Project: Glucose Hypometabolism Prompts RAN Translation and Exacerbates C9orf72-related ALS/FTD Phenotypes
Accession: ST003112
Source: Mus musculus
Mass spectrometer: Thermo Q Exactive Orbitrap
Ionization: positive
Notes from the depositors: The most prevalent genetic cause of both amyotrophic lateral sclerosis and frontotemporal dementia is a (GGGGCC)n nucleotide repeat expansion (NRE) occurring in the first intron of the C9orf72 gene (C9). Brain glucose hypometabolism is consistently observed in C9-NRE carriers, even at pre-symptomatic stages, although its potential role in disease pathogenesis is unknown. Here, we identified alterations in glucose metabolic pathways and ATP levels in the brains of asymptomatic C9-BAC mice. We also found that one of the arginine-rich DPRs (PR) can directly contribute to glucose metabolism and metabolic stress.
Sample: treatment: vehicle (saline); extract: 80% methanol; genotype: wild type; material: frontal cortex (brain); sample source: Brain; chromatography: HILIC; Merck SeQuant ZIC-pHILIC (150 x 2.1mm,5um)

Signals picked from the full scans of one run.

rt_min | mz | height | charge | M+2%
12.03 | 198.016 | 3.9e4 | - | -
12.03 | 89.071 | 3.4e4 | - | -
12.03 | 353.991 | 3.0e4 | - | -
12.03 | 161.092 | 2.6e4 | - | -
12.05 | 219.097 | 1.5e5 | - | -
12.05 | 199.034 | 1.1e5 | - | -
12.05 | 186.185 | 6.6e4 | - | -
12.05 | 319.124 | 4.3e4 | - | -
12.05 | 140.070 | 4.2e4 | - | -
12.05 | 163.139 | 4.0e4 | - | -
12.05 | 204.122 | 3.4e4 | - | -
12.05 | 263.123 | 2.9e4 | - | -
12.07 | 615.152 | 6.3e4 | - | -
12.07 | 506.013 | 5.4e4 | - | -
12.07 | 308.105 | 5.3e4 | - | -
12.07 | 375.060 | 3.5e4 | - | -
12.09 | 221.076 | 1.3e5 | - | -
12.09 | 119.060 | 3.2e4 | - | -
12.09 | 147.055 | 2.7e4 | - | -
12.09 | 262.068 | 2.1e4 | - | -
12.11 | 216.086 | 3.5e5 | 1 | -
12.11 | 205.154 | 3.5e5 | - | -
12.11 | 450.017 | 2.5e5 | 1 | -
12.11 | 234.110 | 4.7e4 | - | -
12.11 | 235.992 | 4.2e4 | - | -
12.11 | 444.199 | 2.9e4 | - | -
12.11 | 293.097 | 2.6e4 | - | -
12.11 | 261.045 | 2.2e4 | - | -
12.13 | 357.055 | 7.5e4 | - | -
12.13 | 193.143 | 5.7e4 | - | -
12.13 | 257.149 | 5.6e4 | - | -
12.13 | 324.128 | 4.3e4 | - | -
12.13 | 108.068 | 2.5e4 | - | -
12.13 | 175.107 | 2.3e4 | - | -
12.15 | 262.102 | 3.9e5 | 1 | -
12.15 | 220.018 | 2.2e5 | - | -
12.15 | 127.086 | 6.8e4 | - | -
12.15 | 245.041 | 5.2e4 | - | -
12.15 | 252.143 | 5.0e4 | - | -
12.15 | 176.047 | 3.8e4 | - | -
12.15 | 588.085 | 3.7e4 | - | -
12.15 | 749.105 | 2.9e4 | - | -
12.15 | 417.048 | 2.6e4 | - | -
12.17 | 205.118 | 3.0e5 | 1 | -
12.17 | 338.075 | 1.7e5 | - | -
12.17 | 469.048 | 1.3e5 | - | -
12.17 | 285.068 | 9.3e4 | - | -
12.17 | 346.039 | 7.3e4 | - | -
12.17 | 263.087 | 5.2e4 | - | -
12.17 | 405.198 | 5.1e4 | - | -
12.17 | 112.075 | 4.6e4 | - | -
12.17 | 394.127 | 4.4e4 | - | -
12.17 | 152.081 | 3.5e4 | - | -
12.17 | 216.160 | 3.3e4 | - | -
12.17 | 245.076 | 3.3e4 | - | -
12.17 | 227.115 | 2.9e4 | - | -
12.19 | 177.102 | 3.2e5 | 1 | -
12.19 | 241.048 | 2.5e5 | - | -
12.19 | 151.625 | 9.9e4 | - | -
12.19 | 217.106 | 4.2e4 | - | -
12.19 | 383.216 | 4.1e4 | - | -
12.19 | 163.125 | 3.9e4 | - | -
12.19 | 193.133 | 2.8e4 | - | -
12.19 | 132.071 | 2.7e4 | - | -
12.19 | 230.149 | 2.4e4 | - | -
12.19 | 195.087 | 2.2e4 | - | -
12.21 | 290.145 | 4.5e4 | - | -
12.21 | 405.008 | 4.1e4 | - | -
12.21 | 271.035 | 3.5e4 | - | -
12.21 | 96.063 | 2.6e4 | - | -
12.23 | 625.113 | 3.5e5 | 1 | 6
12.23 | 630.069 | 1.5e5 | 1 | -
12.23 | 244.092 | 1.2e5 | - | -
12.23 | 422.035 | 6.6e4 | - | -
12.23 | 291.154 | 4.0e4 | - | -
12.23 | 524.101 | 3.7e4 | - | -
12.23 | 620.098 | 3.5e4 | - | -
12.23 | 652.051 | 3.2e4 | - | -
12.23 | 200.022 | 2.9e4 | - | -
12.23 | 260.087 | 2.3e4 | - | -
12.25 | 140.037 | 3.8e4 | - | -
12.25 | 490.072 | 3.8e4 | - | -
12.25 | 710.076 | 3.4e4 | - | -
12.28 | 371.035 | 2.1e5 | - | -
12.28 | 247.093 | 9.7e4 | - | -
12.28 | 233.041 | 6.8e4 | - | -
12.28 | 351.040 | 4.3e4 | - | -
12.28 | 237.107 | 3.9e4 | - | -
12.28 | 367.134 | 2.6e4 | - | -
12.30 | 195.122 | 1.5e5 | - | -
12.30 | 296.097 | 7.7e4 | - | -
12.30 | 163.139 | 3.3e4 | - | -
12.30 | 230.139 | 3.0e4 | - | -
12.30 | 273.147 | 2.9e4 | - | -
12.30 | 293.097 | 2.5e4 | - | -
12.30 | 132.081 | 2.2e4 | - | -
12.32 | 249.053 | 2.1e5 | 1 | -
12.32 | 255.064 | 6.3e4 | - | -
12.32 | 172.133 | 5.3e4 | - | -
12.32 | 224.185 | 2.7e4 | - | -
